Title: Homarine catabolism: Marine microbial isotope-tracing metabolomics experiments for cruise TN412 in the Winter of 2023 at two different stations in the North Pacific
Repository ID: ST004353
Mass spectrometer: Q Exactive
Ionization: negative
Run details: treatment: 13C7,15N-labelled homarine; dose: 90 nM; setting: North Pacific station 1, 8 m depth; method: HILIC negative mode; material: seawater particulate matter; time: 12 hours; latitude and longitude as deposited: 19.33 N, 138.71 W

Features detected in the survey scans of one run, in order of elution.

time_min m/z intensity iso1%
7.92 71.013 5.8e4 -
7.92 126.030 4.0e4 -
7.96 61.017 2.0e5 -
7.96 115.050 4.9e4 -
7.98 61.004 5.1e4 -
7.98 87.008 4.0e4 -
7.98 160.070 4.0e4 -
7.99 61.017 1.4e5 -
7.99 122.054 4.5e4 -
8.02 118.040 5.0e5 -
8.02 123.055 4.4e5 -
8.02 227.105 5.5e4 -
8.02 134.054 4.4e4 -
8.02 157.012 4.1e4 -
8.02 197.083 4.0e4 -
8.04 122.035 3.6e5 -
8.04 116.071 9.2e4 -
8.04 61.036 8.7e4 -
8.04 180.077 5.7e4 -
8.05 213.089 1.1e5 -
8.05 178.072 1.0e5 -
8.05 73.016 6.5e4 -
8.07 125.071 5.7e4 -
8.07 224.094 5.6e4 -
8.07 214.110 5.3e4 -
8.07 251.105 5.2e4 -
8.07 112.051 5.2e4 -
8.07 135.038 4.4e4 -
8.07 268.071 4.3e4 -
8.07 168.077 4.1e4 -
8.09 151.051 5.3e4 -
8.09 176.094 4.7e4 -
8.09 182.047 4.6e4 -
8.10 226.073 4.6e4 -
8.10 241.085 4.0e4 -
8.15 158.055 4.1e4 -
8.15 294.904 4.0e4 -
8.16 212.132 4.6e4 -
8.21 61.036 7.2e4 -
8.22 122.035 2.9e5 -
8.22 272.019 4.5e4 -
8.24 99.019 1.6e5 -
8.24 132.019 5.3e4 -
8.25 74.993 3.7e5 -
8.27 159.030 9.7e4 -
8.27 146.965 5.1e4 -
8.27 115.014 4.3e4 -
8.28 137.071 6.0e4 -
8.30 102.055 1.2e5 -
8.30 73.016 5.2e4 -
8.30 103.998 4.5e4 -
8.33 61.027 7.3e4 -
8.35 95.024 4.2e5 -
8.35 138.066 3.3e5 -
8.35 116.024 2.2e5 -
8.35 161.083 2.0e5 -
8.35 160.051 2.0e5 -
8.35 125.035 1.7e5 -
8.35 225.089 1.6e5 -
8.35 152.046 1.4e5 -
8.35 104.024 1.3e5 -
8.35 98.035 1.3e5 -
8.35 117.020 1.2e5 -
8.35 204.089 1.1e5 -
8.35 188.094 1.1e5 -
8.35 151.062 9.8e4 -
8.35 117.045 8.7e4 -
8.35 119.035 7.4e4 -
8.35 172.051 7.3e4 -
8.35 240.089 4.4e4 -
8.35 137.940 4.3e4 -
8.35 160.070 4.3e4 -
8.36 175.062 5.0e5 8
8.36 90.009 4.5e5 -
8.36 162.067 4.3e5 -
8.36 146.072 3.7e5 -
8.36 189.078 3.6e5 -
8.36 173.083 3.2e5 -
8.36 135.067 3.2e5 -
8.36 172.062 3.2e5 -
8.36 108.019 3.1e5 -
8.36 149.046 2.9e5 -
8.36 202.073 2.6e5 -
8.36 200.094 2.6e5 -
8.36 108.056 2.5e5 -
8.36 160.062 2.5e5 -
8.36 121.040 2.5e5 -
8.36 97.040 2.5e5 -
8.36 93.008 2.4e5 -
8.36 161.046 2.2e5 -
8.36 179.057 2.2e5 -
8.36 187.062 2.0e5 -
8.36 190.073 1.9e5 -
8.36 119.024 1.9e5 -
8.36 185.083 1.8e5 -
8.36 146.035 1.8e5 -
8.36 216.089 1.8e5 -
8.36 184.062 1.7e5 -
8.36 94.040 1.7e5 -
8.36 98.024 1.7e5 -
8.36 174.078 1.6e5 -
8.36 213.089 1.6e5 -
8.36 137.035 1.6e5 -
8.36 158.046 1.5e5 -
8.36 173.046 1.5e5 -
8.36 111.019 1.5e5 -
8.36 178.062 1.5e5 -
8.36 191.093 1.5e5 -
8.36 201.078 1.4e5 -
8.36 164.046 1.4e5 -
8.36 191.057 1.3e5 -
8.36 239.106 1.3e5 -
8.36 210.078 1.3e5 -
8.36 140.046 1.2e5 -
8.36 166.062 1.2e5 -
8.36 176.082 1.2e5 -
8.36 139.050 1.1e5 -
8.36 230.105 1.1e5 -
8.36 142.040 1.1e5 -
8.36 138.030 1.1e5 -
8.36 137.046 1.1e5 -
8.36 228.089 1.0e5 -
8.36 115.029 1.0e5 -
8.36 205.073 1.0e5 -
8.36 188.057 1.0e5 -
8.36 150.030 1.0e5 -
8.36 229.085 9.8e4 -
8.36 94.004 9.5e4 -
8.36 242.105 9.4e4 -
8.36 201.089 9.4e4 -
8.36 122.071 9.1e4 -
8.36 110.024 9.1e4 -
8.36 243.100 9.0e4 -
8.36 143.035 8.9e4 -
8.36 176.057 8.9e4 -
8.36 196.063 8.9e4 -
8.36 215.105 8.7e4 -
8.36 193.073 8.6e4 -
8.36 203.094 8.3e4 -
8.36 257.116 8.2e4 -
8.36 141.066 8.2e4 -
8.36 112.039 7.4e4 -
8.36 158.035 7.0e4 -
8.36 180.078 6.9e4 -
8.36 108.032 6.9e4 -
8.36 149.082 6.8e4 -
8.36 199.062 6.8e4 -
8.36 255.100 6.6e4 -
8.36 223.074 6.6e4 -
8.36 227.105 6.5e4 -
8.36 215.094 6.1e4 -
8.36 108.044 6.1e4 -
8.36 154.061 6.1e4 -
8.36 179.093 6.1e4 -
8.36 182.047 5.9e4 -
8.36 112.051 5.9e4 -
8.36 170.047 5.9e4 -
8.36 119.048 5.7e4 -
8.36 96.959 5.7e4 -
8.36 87.008 5.4e4 -
8.36 189.089 5.3e4 -
8.36 176.094 5.3e4 -
8.36 192.089 5.3e4 -
8.36 312.902 4.8e4 -
8.36 103.029 4.8e4 -
8.36 126.030 4.3e4 -
8.36 197.083 4.2e4 -
8.38 162.041 1.6e5 -
8.38 232.084 4.6e4 -
8.39 208.110 1.5e5 -
8.39 417.229 7.0e4 -
8.39 215.010 4.2e4 -
8.44 115.050 6.0e4 -
8.44 149.035 4.5e4 -
8.45 115.039 5.4e4 -
8.48 146.024 4.6e4 -
8.48 100.003 4.3e4 -
8.51 61.001 3.9e5 -
8.53 187.081 4.6e4 -
8.54 139.016 1.1e5 -
8.56 79.956 5.0e4 -
8.56 194.906 4.1e4 -
8.58 96.976 1.0e5 -
8.59 61.004 5.3e4 -
8.61 82.029 4.9e5 -
8.61 76.969 3.5e5 -
8.61 61.017 3.4e5 -
8.61 241.085 6.1e4 -
8.61 148.112 4.4e4 -
8.61 211.912 4.3e4 -
8.62 74.993 5.1e5 -
8.64 213.089 1.1e5 -
8.65 251.105 4.4e4 -
8.67 61.017 2.1e5 -
8.67 146.046 4.1e4 -
8.68 166.062 9.8e4 -
8.68 177.041 7.2e4 -
8.68 73.016 5.5e4 -
8.68 164.065 5.4e4 -
8.68 132.019 5.3e4 -
